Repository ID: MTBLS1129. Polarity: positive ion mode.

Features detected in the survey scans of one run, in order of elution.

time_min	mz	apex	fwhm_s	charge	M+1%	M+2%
2.60	695.504	8.3e3	2	-	-	-
2.60	578.933	8.1e3	2	-	-	-
2.60	695.215	7.8e3	2	-	-	-
2.60	627.833	7.7e3	2	3	86	-
2.60	586.937	7.0e3	2	-	-	-
2.60	783.551	7.0e3	3	-	-	-
2.60	811.087	6.6e3	3	-	-	-
2.60	939.852	6.6e3	2	-	-	-
2.60	666.624	6.4e3	3	-	-	-
2.60	774.726	6.1e3	2	-	-	-
2.60	929.268	6.1e3	2	-	-	-
2.60	695.644	6.0e3	2	-	-	-
2.60	684.494	5.6e3	2	-	-	-
2.60	594.059	5.6e3	3	-	-	-
2.60	811.254	5.5e3	3	-	-	-
2.60	939.476	5.4e3	3	-	-	-
2.60	683.928	5.4e3	2	-	-	-
2.60	940.055	4.8e3	3	-	-	-
2.60	676.341	4.8e3	3	-	-	-
2.60	695.070	4.8e3	2	-	-	-
2.60	658.837	4.6e3	2	2	65	-
2.60	783.715	4.6e3	2	-	-	-
2.60	957.876	4.3e3	2	-	-	-
2.60	460.123	4.1e3	1	-	-	-
2.60	683.779	4.1e3	2	-	-	-
2.60	936.657	3.8e3	2	-	-	-
2.61	578.677	3.5e4	3	-	-	-
2.61	671.209	3.4e4	2	-	-	-
2.61	828.421	3.4e4	2	-	-	-
2.61	827.926	3.3e4	3	3	146	-
2.61	782.408	3.1e4	2	3	125	-
2.61	710.364	3.0e4	2	-	-	-
2.61	777.056	3.0e4	3	-	-	-
2.61	782.908	2.9e4	2	-	-	-
2.61	792.410	2.5e4	2	-	-	-
2.61	587.311	2.5e4	2	-	-	-
2.61	587.183	2.3e4	2	-	-	-
2.61	679.494	2.3e4	3	-	-	-
2.61	621.449	2.1e4	2	-	-	-
2.61	621.320	2.1e4	3	-	-	-
2.61	642.478	2.0e4	2	-	-	-
2.61	777.387	2.0e4	3	-	-	-
2.61	671.349	1.9e4	2	-	-	-
2.61	642.623	1.7e4	2	-	-	-
2.61	709.649	1.7e4	2	1	49	-
2.61	710.510	1.7e4	2	-	-	-
2.61	621.573	1.7e4	2	-	-	-
2.61	670.636	1.6e4	2	-	-	-
2.61	594.185	1.6e4	3	2	56	-
2.61	939.087	1.4e4	2	-	-	-
2.61	671.495	1.3e4	2	-	-	-
2.61	938.887	1.2e4	3	-	-	-
2.61	827.750	1.2e4	3	-	-	-
2.61	993.504	1.2e4	2	-	-	-
2.61	950.289	1.2e4	3	-	-	-
2.61	993.704	1.2e4	2	-	-	-
2.61	828.755	1.2e4	2	-	-	-
2.61	749.228	1.1e4	3	3	140	-
2.61	642.769	1.1e4	2	-	-	-
2.61	749.721	1.0e4	3	-	-	-
2.61	834.415	9.9e3	2	2	53	-
2.61	938.683	9.7e3	2	-	-	-
2.61	792.740	9.4e3	2	-	-	-
2.61	993.904	9.1e3	2	-	-	-
2.61	774.400	8.9e3	2	-	-	-
2.61	939.289	8.8e3	2	-	-	-
2.61	993.303	8.7e3	2	-	-	-
2.61	950.693	8.6e3	3	-	-	-
2.61	695.360	8.3e3	2	-	-	-
2.61	950.085	8.0e3	2	-	-	-
2.61	798.566	7.6e3	2	-	-	-
2.61	788.899	7.1e3	3	2	53	-
2.61	834.747	6.9e3	3	-	-	-
2.61	932.863	6.8e3	2	-	-	-
2.61	939.663	6.7e3	2	-	-	-
2.61	715.500	6.6e3	3	-	-	-
2.61	715.643	6.4e3	2	-	-	-
2.61	771.731	6.2e3	2	-	-	-
2.61	671.628	6.1e3	2	-	-	-
2.61	237.002	6.0e3	2	-	-	-
2.61	994.102	6.0e3	2	-	-	-
2.61	621.073	5.9e3	3	-	-	-
2.61	621.819	5.8e3	3	-	-	-
2.61	594.813	5.8e3	2	-	-	-
2.61	788.735	5.6e3	2	3	132	-
2.61	950.881	5.6e3	2	-	-	-
2.61	587.682	5.5e3	3	-	-	-
2.61	749.889	5.5e3	2	-	-	-
2.61	665.909	5.0e3	2	-	-	-
2.61	929.076	5.0e3	2	-	-	-
2.61	789.242	5.0e3	2	-	-	-
2.61	684.643	4.9e3	2	-	-	-
2.61	676.489	4.8e3	3	-	-	-
2.61	798.903	4.6e3	2	-	-	-
2.61	931.866	4.6e3	3	-	-	-
2.61	715.214	4.5e3	3	-	-	-
2.61	946.470	4.3e3	2	-	-	-
2.61	949.890	4.1e3	2	-	-	-
2.61	621.950	3.9e3	2	-	-	-
2.61	749.393	1.8e4	2	-	-	-
2.61	587.056	1.7e4	2	2	61	-
2.61	587.432	1.5e4	3	-	-	-
2.61	207.148	1.5e4	2	-	-	-
2.61	642.343	1.5e4	2	-	-	-
2.61	448.188	1.4e4	2	3	75	-
2.61	678.779	1.3e4	3	1	52	-
2.61	782.238	1.3e4	2	-	-	-
2.61	791.741	9.7e3	3	-	-	-
2.61	562.296	8.8e3	2	-	-	-
2.61	642.197	7.9e3	3	-	-	-
2.61	562.420	7.8e3	3	-	-	-
2.61	562.175	7.0e3	2	2	59	-
2.61	642.914	6.8e3	2	-	-	-
2.61	834.247	6.4e3	3	3	175	-
2.61	749.060	5.6e3	2	1	48	-
2.61	899.066	5.6e3	2	-	-	-
2.61	899.273	4.4e3	2	-	-	-
2.61	676.202	4.2e3	2	-	-	-
2.61	811.419	4.2e3	3	-	-	-
2.62	898.863	4.1e3	2	-	-	-
2.62	562.555	4.0e3	2	-	-	-
2.62	442.591	6.2e3	2	-	-	-
2.63	273.955	6.0e3	14	-	-	-
2.63	383.896	4.0e3	2	3	75	-
2.63	790.242	1.0e4	3	-	-	-
2.63	565.677	7.6e3	2	-	-	-
2.63	753.895	6.9e3	2	-	-	-
2.63	456.849	5.8e3	2	-	-	-
2.63	904.673	5.2e3	2	-	-	-
2.63	456.647	4.9e3	2	-	-	-
2.63	760.723	4.9e3	2	-	-	-
2.63	905.272	4.1e3	2	-	-	-
2.64	646.625	2.8e4	2	-	-	-
2.64	646.770	2.6e4	2	-	-	-
2.64	646.487	2.2e4	2	-	-	-
2.64	565.929	2.2e4	2	-	-	-
2.64	754.230	2.2e4	2	-	-	-
2.64	566.054	2.0e4	2	-	-	-
2.64	646.915	1.8e4	2	-	-	-
2.64	565.803	1.8e4	2	2	46	-
2.64	754.066	1.7e4	2	3	128	-
2.64	677.640	1.5e4	3	-	-	-
2.64	754.564	1.4e4	2	-	-	-
2.64	566.178	1.4e4	2	-	-	-
2.64	677.349	1.2e4	3	-	-	-
2.64	647.059	1.0e4	2	-	-	-
2.64	677.781	9.8e3	2	-	-	-
2.64	646.343	9.3e3	2	-	-	-
2.64	592.939	9.3e3	2	-	-	-
2.64	790.078	8.4e3	2	3	119	-
2.64	904.875	8.1e3	2	-	-	-
2.64	592.816	7.0e3	3	-	-	-
2.64	733.844	6.9e3	2	2	75	-
2.64	790.579	6.6e3	2	-	-	-
2.64	905.074	6.3e3	2	-	-	-
2.64	677.926	6.1e3	2	-	-	-
2.64	593.187	6.0e3	2	-	-	-
2.64	647.197	5.4e3	2	-	-	-
2.64	760.557	4.7e3	2	2	47	-
2.64	593.308	4.1e3	2	-	-	-
2.64	677.493	1.3e4	3	-	-	-
2.64	593.069	9.1e3	2	-	-	-
2.64	475.134	6.1e3	2	-	-	-
2.64	502.215	5.8e3	2	3	64	-
2.64	320.126	4.1e3	2	-	-	-
2.65	190.088	4.0e3	2	-	-	-
2.65	594.513	5.7e3	3	-	-	-
2.66	388.253	3.4e4	2	1	16	-
2.66	593.906	2.6e4	2	-	-	-
2.66	594.107	2.1e4	2	-	-	-
2.66	742.132	8.4e3	3	2	63	-
2.66	741.879	5.9e3	2	2	136	-
2.66	494.921	4.8e3	2	3	125	-
2.66	305.094	4.1e3	2	-	-	-
2.66	362.240	4.1e3	2	-	-	-
2.67	160.042	2.0e4	2	-	-	-
2.67	593.707	1.7e4	2	-	-	-
2.67	106.065	1.3e4	2	-	-	-
2.67	571.100	1.3e4	2	-	-	-
2.67	571.299	1.2e4	2	-	-	-
2.67	372.098	1.2e4	2	-	-	-
2.67	174.054	1.0e4	2	-	-	-
2.67	333.090	8.4e3	2	-	-	-
2.67	192.047	8.1e3	2	-	-	-
2.67	118.065	8.0e3	5	-	-	-
2.67	495.094	8.0e3	2	3	55	-
2.67	571.499	7.1e3	2	-	-	-
2.67	434.070	6.3e3	2	-	-	-
2.67	713.623	5.6e3	2	2	44	-
2.67	191.082	5.1e3	2	-	-	-
2.67	694.013	4.8e3	2	3	123	-
2.67	571.702	4.1e3	2	-	-	-
2.67	371.224	1.7e4	2	1	18	-
2.67	667.091	6.6e3	2	-	-	-
2.67	257.975	4.8e3	9	-	-	-
2.68	728.053	9.6e3	3	3	141	-
2.68	570.896	7.0e3	3	1	26	-
2.68	667.344	5.2e3	2	-	-	-
2.68	728.216	1.6e4	2	-	-	-
2.68	624.330	1.2e4	2	-	-	-
